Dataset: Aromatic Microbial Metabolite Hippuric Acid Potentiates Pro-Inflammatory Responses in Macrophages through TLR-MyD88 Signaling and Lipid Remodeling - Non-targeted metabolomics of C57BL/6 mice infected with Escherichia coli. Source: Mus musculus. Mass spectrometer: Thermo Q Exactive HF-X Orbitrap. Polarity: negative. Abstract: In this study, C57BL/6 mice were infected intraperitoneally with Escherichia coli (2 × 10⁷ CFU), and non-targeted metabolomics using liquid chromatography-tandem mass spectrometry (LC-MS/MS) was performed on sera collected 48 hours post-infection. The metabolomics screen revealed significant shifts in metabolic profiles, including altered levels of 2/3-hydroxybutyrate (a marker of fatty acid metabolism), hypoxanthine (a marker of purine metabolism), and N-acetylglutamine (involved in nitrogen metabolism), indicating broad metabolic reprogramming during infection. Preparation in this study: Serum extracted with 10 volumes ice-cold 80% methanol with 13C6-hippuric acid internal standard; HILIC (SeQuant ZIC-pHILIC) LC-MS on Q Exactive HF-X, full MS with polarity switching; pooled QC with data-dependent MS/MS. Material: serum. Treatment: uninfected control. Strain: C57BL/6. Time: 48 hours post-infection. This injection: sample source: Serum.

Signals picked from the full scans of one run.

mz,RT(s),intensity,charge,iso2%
108.9961,144,3.8e5,-,-
75.0146,146,1.1e6,-,-
217.0177,146,6.5e5,-,-
209.1184,146,3.1e5,-,-
267.1967,146,2.7e5,-,-
309.2072,146,2.3e5,-,-
435.2437,147,4.2e5,-,-
152.9957,148,1.1e6,-,-
310.2834,148,3.4e5,-,-
330.2522,148,2.8e5,-,-
129.0920,149,1.3e6,-,-
299.2592,149,4.5e5,-,-
213.1861,149,4.4e5,-,-
200.1737,149,2.8e5,-,-
293.2125,149,2.7e5,-,-
192.0666,150,4.3e6,-,-
85.9996,150,4.3e5,-,-
75.0206,150,4.1e5,-,-
285.2711,150,3.0e5,-,-
313.2385,150,2.5e5,-,-
277.1809,151,7.7e5,1,-
297.2434,151,7.5e5,-,-
211.1705,151,4.0e5,-,-
295.2642,151,3.3e5,-,-
302.2208,151,3.0e5,-,-
241.2174,152,1.4e6,-,-
237.1497,152,7.8e5,-,-
295.2279,152,6.0e5,-,-
271.2281,152,5.7e5,-,-
204.9812,152,5.5e5,-,-
278.2253,152,5.3e5,-,-
155.1077,152,5.0e5,-,-
248.0802,152,4.6e5,-,-
269.2124,152,3.8e5,-,-
278.7271,152,3.1e5,-,-
420.2604,152,3.0e5,-,-
76.0134,152,2.9e5,-,-
481.3134,152,2.9e5,-,-
344.2314,152,2.8e5,-,-
486.2756,152,2.5e5,-,-
